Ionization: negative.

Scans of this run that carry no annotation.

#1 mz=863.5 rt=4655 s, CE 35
strong (>30%): 622.4 711.2 770.2 794.4 795.0 795.6 815.0 817.7 824.9 831.5 832.6 845.4 846.1
medium (5-30%): 594.2 607.5 610.0 611.4 705.4 766.3 776.7 793.3 815.6

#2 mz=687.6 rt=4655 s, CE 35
strong (>30%): 641.5

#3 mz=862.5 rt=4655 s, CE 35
strong (>30%): 555.0 735.0 761.6 765.3 795.1 814.6 815.7 816.5 818.9 825.1 846.6 849.6
medium (5-30%): 517.4 549.5 562.9 582.4 593.5 725.7 757.8 793.7 802.2 845.3

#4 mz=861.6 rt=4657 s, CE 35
strong (>30%): 791.5 800.0 813.5 814.2 814.9 824.4 841.2 843.4 845.3 846.4 847.8 859.0
medium (5-30%): 580.7 635.2 639.5 706.7 730.8 770.8 792.4 805.5 816.4 844.5

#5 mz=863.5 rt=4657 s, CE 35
strong (>30%): 256.3 281.5 415.4 503.9 552.9 585.6 598.1 603.3 621.7 711.7 751.1 775.5 789.4 794.4 803.3 815.7 816.8 819.2 828.3 843.1 845.7

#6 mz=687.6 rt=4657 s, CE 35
strong (>30%): 641.5

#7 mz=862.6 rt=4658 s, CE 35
strong (>30%): 583.2 793.4 814.2 815.2 824.5 842.6 843.4 845.3
medium (5-30%): 383.3 603.1 621.9 657.4 764.1 792.3 801.5 802.5 815.9 816.6 825.4 840.9 846.3 855.1

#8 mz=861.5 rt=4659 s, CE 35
strong (>30%): 714.3 776.5 791.4 792.1 793.1 805.4 813.4 814.7 815.3 816.6 824.6 841.4 842.5 845.3 859.9
medium (5-30%): 341.4 425.1 609.2 633.2 637.5 773.5 806.8

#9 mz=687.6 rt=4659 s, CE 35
strong (>30%): 641.5

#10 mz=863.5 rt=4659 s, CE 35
strong (>30%): 370.0 527.0 532.0 535.4 590.9 622.2 625.1 762.2 765.4 804.4 816.3 818.4 830.7 843.3 844.4 845.5 846.5 861.6
medium (5-30%): 248.9 568.1 807.4 826.2

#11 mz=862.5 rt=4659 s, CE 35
strong (>30%): 609.4 637.1 793.6 814.8 841.0 842.0 843.3 844.5 845.9 846.6 849.5 860.5
medium (5-30%): 578.2 588.2 611.2 725.3 764.4 794.3 818.1 824.5 831.4 847.3

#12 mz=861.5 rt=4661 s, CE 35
strong (>30%): 341.0 800.2 812.6 814.1 814.9 816.0 824.3 842.1 845.3 847.6
medium (5-30%): 397.5 578.8 580.3 644.3 707.6 770.9 774.2 775.2 825.6 840.0 843.1 844.1

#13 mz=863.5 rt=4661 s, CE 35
strong (>30%): 419.3 452.7 593.2 607.7 622.1 727.2 815.6 818.4 825.3 842.2 844.7 847.7 849.3
medium (5-30%): 315.8 380.2 591.3 598.0 719.4 733.4 794.5 795.8 817.0

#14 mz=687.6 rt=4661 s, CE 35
strong (>30%): 641.5

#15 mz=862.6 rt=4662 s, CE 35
strong (>30%): 508.2 550.5 576.2 577.9 581.3 642.5 663.4 725.8 734.4 774.3 807.6 814.3 816.6 817.5 825.4 831.7 843.8 844.6
medium (5-30%): 609.5 637.7 794.0 806.5

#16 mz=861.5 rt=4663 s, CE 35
strong (>30%): 824.7 841.3 842.4 843.3 845.3
medium (5-30%): 343.1 565.6 578.4 580.3 724.5 774.5 781.1 791.6 805.3 808.6 814.3 815.7 846.3 847.6 848.3 859.1 861.6

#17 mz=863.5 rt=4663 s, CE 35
strong (>30%): 307.1 380.0 510.1 622.2 624.1 718.5 727.0 727.7 773.2 789.6 791.2 801.2 815.5 816.4 817.2 843.0 844.2 847.3 849.1
medium (5-30%): 625.4 659.1 775.4

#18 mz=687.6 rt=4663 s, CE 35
strong (>30%): 641.5

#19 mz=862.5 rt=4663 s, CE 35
strong (>30%): 380.2 476.4 625.5 792.5 802.1 814.4 815.5 817.1 840.9 842.7 843.4 846.5 847.6
medium (5-30%): 637.2 695.8 725.2 747.9 774.9 809.7 824.5 844.6 858.2

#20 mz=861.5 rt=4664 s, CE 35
strong (>30%): 465.1 577.3 579.7 580.4 582.5 605.4 607.1 663.4 745.0 775.9 792.2 793.4 794.3 795.0 798.1 800.7 806.1 813.2 814.1 841.2 843.5 845.4

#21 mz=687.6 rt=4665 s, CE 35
strong (>30%): 641.5

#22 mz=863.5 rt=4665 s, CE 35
strong (>30%): 460.6 535.0 564.3 587.2 611.0 635.3 748.0 795.3 815.5 817.9 825.5 827.4 829.9 843.2 844.4 846.6 847.2 848.7
medium (5-30%): 708.9 732.7 845.5 861.7

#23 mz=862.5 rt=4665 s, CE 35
strong (>30%): 761.2 793.7 814.4 815.3 816.4 824.2 841.0 846.8 860.7
medium (5-30%): 342.1 398.3 437.9 537.5 550.4 609.1 747.2 792.4 798.5 829.2 843.0 846.2 862.5

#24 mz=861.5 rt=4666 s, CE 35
strong (>30%): 526.8 580.2 581.4 791.6 792.5 813.9 814.8 815.5 841.1 842.5 843.9 845.5
medium (5-30%): 467.3 578.5 621.3 680.9 789.3 803.7 818.4 823.4 824.7 859.2

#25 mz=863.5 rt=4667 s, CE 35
strong (>30%): 259.3 532.3 643.6 660.2 708.6 725.7 727.2 790.3 793.3 808.2 815.4 819.6 826.5 843.3 844.2 844.9 845.7
medium (5-30%): 629.0 733.5 825.3 847.2 848.1

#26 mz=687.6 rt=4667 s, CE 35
strong (>30%): 641.5

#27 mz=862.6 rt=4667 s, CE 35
strong (>30%): 580.5 705.3 794.5 815.0 816.0 817.2 841.1 844.0 847.4
medium (5-30%): 425.2 535.1 590.5 593.3 645.5 726.5 801.7 802.4 821.1 825.4 843.3 845.1 860.1

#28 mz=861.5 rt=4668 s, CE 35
strong (>30%): 577.6 607.1 620.3 702.4 724.1 768.4 782.6 784.8 793.7 796.6 806.5 813.7 815.4 816.4 824.7 841.1 842.6 845.6 859.3 861.4
medium (5-30%): 342.2 802.0

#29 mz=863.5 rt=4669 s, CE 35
strong (>30%): 367.1 531.0 564.0 584.3 589.4 621.8 663.7 744.5 769.7 778.0 778.7 793.7 815.6 817.9 824.6 825.4 826.6 832.5 843.8 847.9 861.6 863.6

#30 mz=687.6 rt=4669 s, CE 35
strong (>30%): 641.5

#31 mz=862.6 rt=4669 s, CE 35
strong (>30%): 816.0 842.9
medium (5-30%): 532.1 567.6 621.3 640.5 659.3 684.9 706.0 709.9 746.8 773.3 775.5 792.3 794.3 795.0 817.4 841.3 842.0 843.6 845.2 849.4

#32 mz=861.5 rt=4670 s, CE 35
strong (>30%): 581.3 641.7 709.2 730.4 793.7 815.7 817.0 824.5 841.3 842.6 843.3 844.6 845.4
medium (5-30%): 612.4 617.0 619.7 792.6 800.8 801.8 818.3 847.1 859.3

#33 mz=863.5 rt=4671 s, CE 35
strong (>30%): 611.3 816.8 818.8 823.0 825.2 826.2 843.2 844.8 845.4
medium (5-30%): 470.8 589.1 650.1 720.7 748.3 768.3 772.9 789.9 790.5 794.7 817.4 820.7 849.4

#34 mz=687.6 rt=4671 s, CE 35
strong (>30%): 641.5
weak (<5%): 642.5

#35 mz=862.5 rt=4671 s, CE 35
strong (>30%): 815.8 817.5 842.8 844.5 846.2 860.5
medium (5-30%): 580.2 589.6 593.4 677.1 725.9 731.1 746.8 793.6 814.6 816.6 824.5 825.3 833.3 843.5 847.1 862.7

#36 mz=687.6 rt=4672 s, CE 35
strong (>30%): 641.5

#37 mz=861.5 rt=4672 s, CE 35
strong (>30%): 815.0 841.4 843.3
medium (5-30%): 340.9 422.3 537.2 581.2 605.2 618.2 675.6 695.1 748.3 771.7 791.5 801.6 803.6 805.5 807.6 816.0 816.9 818.5 859.8

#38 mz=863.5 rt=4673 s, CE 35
strong (>30%): 726.7 811.0 817.8 844.2 847.6
medium (5-30%): 338.8 531.3 585.5 591.3 592.2 622.0 643.2 677.4 708.1 793.7 824.6 827.8 843.2 845.7 848.4 849.6 861.6

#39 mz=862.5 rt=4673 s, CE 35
strong (>30%): 593.2 726.1 765.6 814.2 815.5 844.5
medium (5-30%): 415.1 480.7 535.1 617.6 625.3 721.3 722.3 747.6 792.4 793.2 800.3 831.2 841.9 845.7 848.3 849.7

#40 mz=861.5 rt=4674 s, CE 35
strong (>30%): 262.8 342.7 471.0 591.8 705.9 726.0 754.1 771.3 772.6 783.5 791.2 793.1 805.6 813.0 814.6 815.8 816.7 825.5 841.0 842.3 845.2 845.8

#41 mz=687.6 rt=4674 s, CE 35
strong (>30%): 641.6

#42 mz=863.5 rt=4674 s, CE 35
strong (>30%): 380.1 534.4 593.5 621.5 622.3 649.5 703.6 725.8 793.8 815.9 817.5 818.4 820.4 845.5
medium (5-30%): 482.2 531.3 583.4 591.1 727.8 773.1 796.3 822.0

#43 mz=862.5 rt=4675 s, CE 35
strong (>30%): 363.7 607.1 609.2 657.1 708.5 777.0 785.7 806.0 814.4 815.5 817.3 818.2 819.4 824.4 826.2 837.4 843.4 844.3 845.0 845.8 846.5 860.7

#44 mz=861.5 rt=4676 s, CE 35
strong (>30%): 776.6 792.1 793.5 813.2 814.3 815.4 816.2 826.6 842.5 843.3 859.4
medium (5-30%): 577.4 619.4 659.1 771.9 798.1 799.1 805.6 824.5 827.6 841.6 846.3

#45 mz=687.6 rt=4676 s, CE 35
strong (>30%): 641.5

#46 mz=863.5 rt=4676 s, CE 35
strong (>30%): 322.1 593.0 621.9 638.6 795.0 815.7 817.2 844.3 847.6 861.4
medium (5-30%): 392.8 462.0 579.3 619.3 635.1 705.4 724.0 789.5 826.0 842.8 843.5 846.5

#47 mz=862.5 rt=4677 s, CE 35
strong (>30%): 314.7 343.7 591.1 641.8 707.4 719.2 794.5 801.6 814.8 815.6 816.5 830.2 842.6 843.6 844.3 846.4 847.5 860.7
medium (5-30%): 638.4 641.1 775.3 845.2

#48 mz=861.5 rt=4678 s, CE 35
strong (>30%): 534.4 598.3 745.5 776.5 790.8 792.6 812.9 814.3 815.0 816.2 824.4 840.9 842.1 843.2 845.3 859.2
medium (5-30%): 342.0 378.3 565.0 580.4 771.0 846.2

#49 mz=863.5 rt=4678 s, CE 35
strong (>30%): 438.7 719.4 727.2 793.7 795.6 800.8 816.1 817.2 824.2
medium (5-30%): 316.8 453.6 531.2 591.7 622.4 733.2 739.5 769.6 807.5 818.3 825.5 845.8 847.8

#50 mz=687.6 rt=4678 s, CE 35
strong (>30%): 641.6

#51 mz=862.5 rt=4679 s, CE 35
strong (>30%): 280.0 379.9 625.9 703.3 725.3 753.9 755.6 768.5 774.7 783.3 788.1 789.2 792.7 808.4 814.5 816.4 818.6 844.3 845.1 847.5 848.5 860.6

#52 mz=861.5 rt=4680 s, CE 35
strong (>30%): 525.3 529.1 580.7 615.4 732.3 763.7 770.1 791.4 792.6 793.3 813.1 814.1 814.9 815.9 816.7 824.8 841.5 842.5 843.4 845.4 846.2 859.2

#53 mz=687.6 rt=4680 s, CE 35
strong (>30%): 641.5

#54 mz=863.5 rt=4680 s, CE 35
strong (>30%): 725.4 726.2 780.1 815.3 816.1 816.9 817.8 818.5 826.6 833.3 844.5 845.6
medium (5-30%): 398.1 566.0 580.4 720.3 748.1 762.0 789.7 798.4 799.2 861.6

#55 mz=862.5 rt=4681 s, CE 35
strong (>30%): 620.3 767.1 794.3 815.9 824.4
medium (5-30%): 552.2 583.6 637.4 725.0 730.8 757.5 762.8 771.6 782.4 790.2 792.5 800.2 814.3 842.4 845.0 846.1 847.5

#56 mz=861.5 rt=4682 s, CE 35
strong (>30%): 581.2 583.6 681.9 725.7 782.0 785.7 786.4 790.8 792.0 793.5 799.4 813.8 815.0 816.2 816.9 827.7 839.7 841.8 842.6 845.9 847.8 852.4

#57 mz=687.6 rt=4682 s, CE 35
strong (>30%): 641.5

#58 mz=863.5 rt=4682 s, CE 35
strong (>30%): 463.9 464.8 623.2 664.8 691.4 726.8 748.0 749.2 771.5 792.4 802.9 815.4 816.0 817.1 817.7 832.4 842.7 843.3 844.4 847.3
medium (5-30%): 340.9 709.1

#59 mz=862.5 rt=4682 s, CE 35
strong (>30%): 342.9 577.4 815.6 824.3 844.7 845.6
medium (5-30%): 299.7 555.2 589.8 607.0 609.2 726.0 731.4 800.2 813.6 821.9 829.8 842.2 842.9 843.6 846.3 862.7

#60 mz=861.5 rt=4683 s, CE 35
strong (>30%): 792.0 793.1 803.8 805.0 814.2 841.1 842.6 845.7
medium (5-30%): 525.3 581.4 729.8 770.8 773.4 800.9 807.5 812.4 815.2 816.1 818.2 823.2 843.5 860.0
